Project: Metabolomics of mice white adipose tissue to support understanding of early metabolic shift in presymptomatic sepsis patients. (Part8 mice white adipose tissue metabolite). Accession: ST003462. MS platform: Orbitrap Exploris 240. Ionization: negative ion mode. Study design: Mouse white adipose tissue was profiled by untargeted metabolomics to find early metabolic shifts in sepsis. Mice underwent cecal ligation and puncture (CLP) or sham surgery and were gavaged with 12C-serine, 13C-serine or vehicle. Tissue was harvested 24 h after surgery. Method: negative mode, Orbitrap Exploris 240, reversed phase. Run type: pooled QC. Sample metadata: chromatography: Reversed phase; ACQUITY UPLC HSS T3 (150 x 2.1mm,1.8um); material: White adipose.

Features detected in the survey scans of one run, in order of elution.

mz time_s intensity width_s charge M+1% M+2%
125.870 862 3.3e4 3 - - -
451.808 862 3.2e4 9 - - -
309.857 863 4.2e4 41 - - -
156.895 863 3.9e4 18 - - -
246.908 863 3.4e4 3 - - -
365.884 864 4.9e4 13 - - -
330.899 864 3.8e4 16 - - -
184.890 864 3.7e4 13 - - -
417.850 864 3.6e4 11 - - -
191.946 864 3.3e4 7 - - -
461.216 864 5.2e4 13 - - -
538.801 864 4.6e4 24 - - -
544.819 864 4.4e4 34 - - -
426.172 864 4.2e4 12 - - -
294.880 864 3.6e4 9 - - -
446.103 865 6.0e4 12 - - -
575.125 865 6.0e4 10 - - -
437.814 865 3.9e4 20 - - -
539.825 865 3.5e4 26 - - -
221.954 865 3.4e4 5 - - -
208.977 865 3.3e4 8 - - -
236.920 865 3.2e4 34 - - -
450.184 866 1.5e5 13 - - -
454.135 866 1.4e5 13 1 36 67
473.191 866 6.9e4 15 - - -
445.239 866 6.8e4 14 - - -
633.167 866 5.8e4 13 - - -
404.954 866 5.2e4 24 - - -
565.096 866 4.8e4 10 - - -
442.152 866 3.7e4 10 - - -
142.929 866 3.5e4 11 - - -
535.807 866 3.3e4 9 - - -
460.213 867 1.6e5 15 - - -
402.164 867 8.8e4 14 - - -
470.198 867 8.0e4 12 - - -
487.170 867 7.7e4 13 - - -
224.909 867 3.2e4 9 - - -
328.890 867 3.2e4 15 - - -
466.161 868 8.2e4 15 - - -
712.459 868 5.7e4 12 1 59 -
452.182 868 5.3e4 11 - - -
503.156 868 4.3e4 15 - - -
134.875 868 4.0e4 14 - - -
474.781 868 3.7e4 7 - - -
141.936 868 3.7e4 28 - - -
187.097 868 3.5e4 7 - - -
248.922 868 3.5e4 17 - - -
587.125 868 3.3e4 5 - - -
393.894 868 3.2e4 12 - - -
219.951 868 1.4e5 7 - - -
440.156 868 6.5e4 13 - - -
538.186 868 4.6e4 9 - - -
452.923 868 3.3e4 10 - - -
212.921 869 6.3e4 18 - - -
304.915 869 4.9e4 4 - - -
426.829 869 4.6e4 88 - - -
102.934 870 8.6e4 18 - - -
444.106 870 6.1e4 14 - - -
496.790 870 4.1e4 76 - - -
324.908 870 3.7e4 13 - - -
522.776 870 3.5e4 7 - - -
597.789 870 3.4e4 3 - - -
501.155 870 3.3e4 8 - - -
188.888 870 4.5e4 93 - - -
306.925 870 4.1e4 9 - - -
199.851 870 3.5e4 3 - - -
228.897 870 3.2e4 5 - - -
425.170 871 1.3e5 13 - - -
383.190 871 1.0e5 13 - - -
145.923 871 9.5e4 27 - - -
235.827 871 4.6e4 16 - - -
136.892 871 3.8e4 11 - - -
86.947 871 3.5e4 14 - - -
418.846 871 3.4e4 28 - - -
222.841 872 3.4e4 7 - - -
305.870 872 4.0e4 78 - - -
293.179 872 3.8e4 5 - - -
184.890 872 3.7e4 11 - - -
308.864 872 3.7e4 5 - - -
156.895 872 3.3e4 17 - - -
191.946 873 4.4e4 3 - - -
350.858 873 3.3e4 7 - - -
349.867 874 5.2e4 17 - - -
189.940 874 3.6e4 9 - - -
778.711 874 3.8e4 15 - - -
219.951 875 1.4e5 16 - - -
489.826 875 4.7e4 13 - - -
533.807 875 3.8e4 4 - - -
541.824 875 3.8e4 5 - - -
238.858 875 3.7e4 20 - - -
348.839 876 3.3e4 9 - - -
690.749 876 4.6e4 10 - - -
146.884 876 3.7e4 5 - - -
147.935 876 3.4e4 12 - - -
162.934 877 3.8e4 21 - - -
228.897 877 3.8e4 8 - - -
673.743 877 3.7e4 24 - - -
517.779 877 3.3e4 7 - - -
173.876 877 3.2e4 10 - - -
285.853 878 4.5e4 14 - - -
403.849 878 3.3e4 9 - - -
101.981 878 3.2e4 9 - - -
407.879 878 3.6e4 24 - - -
450.842 878 3.3e4 9 - - -
672.780 879 4.3e4 17 - - -
89.941 879 3.9e4 18 - - -
102.934 880 7.0e4 6 - - -
756.740 880 3.3e4 6 - - -
384.935 880 4.3e4 61 - - -
380.922 880 4.3e4 34 - - -
319.890 880 3.6e4 11 - - -
538.826 881 4.2e4 15 - - -
302.874 881 4.0e4 25 - - -
102.933 882 6.8e4 5 - - -
654.806 882 4.9e4 72 - - -
145.934 882 3.7e4 5 - - -
790.694 882 3.4e4 4 - - -
330.899 882 3.2e4 14 - - -
235.933 882 3.9e4 4 - - -
393.894 882 3.4e4 5 - - -
203.074 882 3.2e4 5 - - -
511.827 883 5.1e4 23 - - -
271.874 883 4.7e4 19 - - -
306.908 883 3.4e4 28 - - -
276.896 883 3.2e4 14 - - -
598.854 885 4.1e4 26 - - -
117.000 885 4.0e4 19 - - -
134.875 885 3.3e4 5 - - -
306.925 885 3.3e4 10 - - -
530.792 885 3.7e4 5 - - -
474.781 885 3.7e4 23 - - -
162.933 885 3.2e4 4 - - -
102.933 886 7.0e4 5 - - -
460.213 886 3.8e4 5 - - -
130.984 887 3.3e4 12 - - -
342.825 887 3.2e4 5 - - -
463.890 888 4.2e4 18 - - -
259.872 888 3.7e4 26 - - -
418.846 888 3.4e4 9 - - -
219.951 889 1.1e5 9 - - -
101.981 889 3.4e4 10 - - -
778.711 889 3.6e4 10 - - -
178.961 890 4.2e4 7 - - -
209.919 890 3.9e4 12 - - -
790.696 890 3.5e4 10 - - -
100.905 890 3.3e4 7 - - -
641.776 890 3.2e4 7 - - -
330.827 890 3.2e4 13 - - -
174.952 891 3.9e4 4 - - -
191.946 891 3.4e4 19 - - -
456.132 891 3.3e4 6 - - -
328.891 891 3.2e4 18 - - -
452.923 891 3.6e4 7 - - -
756.740 892 3.6e4 7 - - -
538.826 893 3.3e4 5 - - -
176.949 893 4.0e4 32 - - -
195.855 895 3.3e4 13 - - -
300.953 896 4.5e4 84 - - -
165.894 896 3.2e4 3 - - -
754.076 897 3.8e4 5 - - -
